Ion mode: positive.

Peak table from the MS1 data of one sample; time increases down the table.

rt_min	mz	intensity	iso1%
4.39	536.231	4.4e1	-
4.39	760.607	3.8e1	-
4.40	623.140	4.4e1	-
4.40	664.094	2.8e1	-
4.41	665.098	2.1e1	-
4.41	177.061	1.7e1	-
4.41	841.127	5.2e1	-
4.41	1464.298	4.5e1	-
4.41	801.195	4.2e1	56
4.41	651.626	4.1e1	-
4.41	785.194	4.1e1	-
4.41	1574.445	3.6e1	-
4.41	840.123	3.6e1	-
4.42	819.207	6.6e1	53
4.42	681.118	3.7e1	-
4.42	373.252	3.2e1	-
4.44	340.049	2.2e1	-
4.46	804.097	1.7e1	-
4.46	578.154	1.6e1	-
4.46	249.115	2.2e1	-
4.46	581.170	2.0e1	-
4.46	155.035	1.7e1	-
4.47	579.181	7.1e1	37
4.48	736.749	6.1e1	96
4.48	496.228	5.5e1	-
4.48	593.156	4.8e1	-
4.49	111.021	4.5e1	-
4.49	537.233	2.3e1	-
4.50	110.020	1.7e1	-
4.51	801.221	6.7e1	-
4.51	802.242	4.3e1	-
4.53	566.173	1.8e1	-
4.56	415.109	2.8e1	-
4.56	130.011	1.7e1	-
4.57	128.955	5.3e1	-
4.57	497.218	2.3e1	-
4.58	609.192	4.7e1	-
4.58	302.214	2.7e1	-
4.58	143.123	2.0e1	-
4.58	578.161	1.8e1	-
4.58	115.967	1.6e1	-
4.59	111.987	2.0e1	-
4.60	461.770	4.6e1	-
4.61	561.050	2.7e1	-
4.61	583.161	2.0e1	-
4.62	158.007	2.7e1	-
4.63	639.160	5.9e1	-
4.63	163.137	4.8e1	-
4.63	141.963	4.1e1	-
4.65	137.064	6.3e1	-
4.65	359.147	3.0e1	-
4.68	788.234	5.7e1	-
4.68	165.057	2.9e1	-
4.68	626.171	2.1e1	-
4.68	375.010	2.2e1	-
4.71	557.171	6.3e1	-
4.71	584.234	3.0e1	-
4.71	568.237	2.0e1	-
4.72	897.205	4.8e1	-
4.72	578.156	2.2e1	-
4.72	558.184	1.7e1	-
4.73	544.059	4.4e1	-
4.74	448.110	7.2e1	-
4.74	735.902	1.8e1	-
4.74	437.997	3.1e1	-
4.75	756.327	3.0e1	-
4.79	113.970	5.3e1	-
4.80	111.986	2.2e1	-
4.81	128.956	5.1e1	-
4.81	758.026	4.4e1	151
4.82	207.069	4.9e1	-
4.83	147.048	5.4e1	-
4.83	761.386	1.7e1	-
4.84	854.146	6.8e1	-
4.84	857.159	2.8e1	39
4.85	823.213	4.8e1	-
4.85	815.211	3.1e1	-
4.85	428.577	2.2e1	-
4.85	814.175	2.2e1	-
4.85	1627.364	1.7e1	-
4.85	855.158	7.0e1	-
4.85	805.228	4.6e1	-
4.85	812.674	2.9e1	124
4.85	1565.360	2.8e1	-
4.85	209.160	2.4e1	-
4.85	195.070	2.3e1	-
4.86	795.130	3.5e1	-
4.86	1511.420	3.3e1	73
4.86	763.200	2.3e1	-
4.87	1594.347	5.4e1	91
4.87	782.658	3.0e1	-
4.87	809.167	2.4e1	-
4.87	769.200	2.0e1	-
4.87	870.134	1.6e1	-
4.87	413.573	1.6e1	-
4.88	797.672	4.8e1	53
4.88	649.087	3.6e1	-
4.88	648.081	3.4e1	-
4.88	565.168	2.6e1	-
4.90	625.193	4.5e1	-
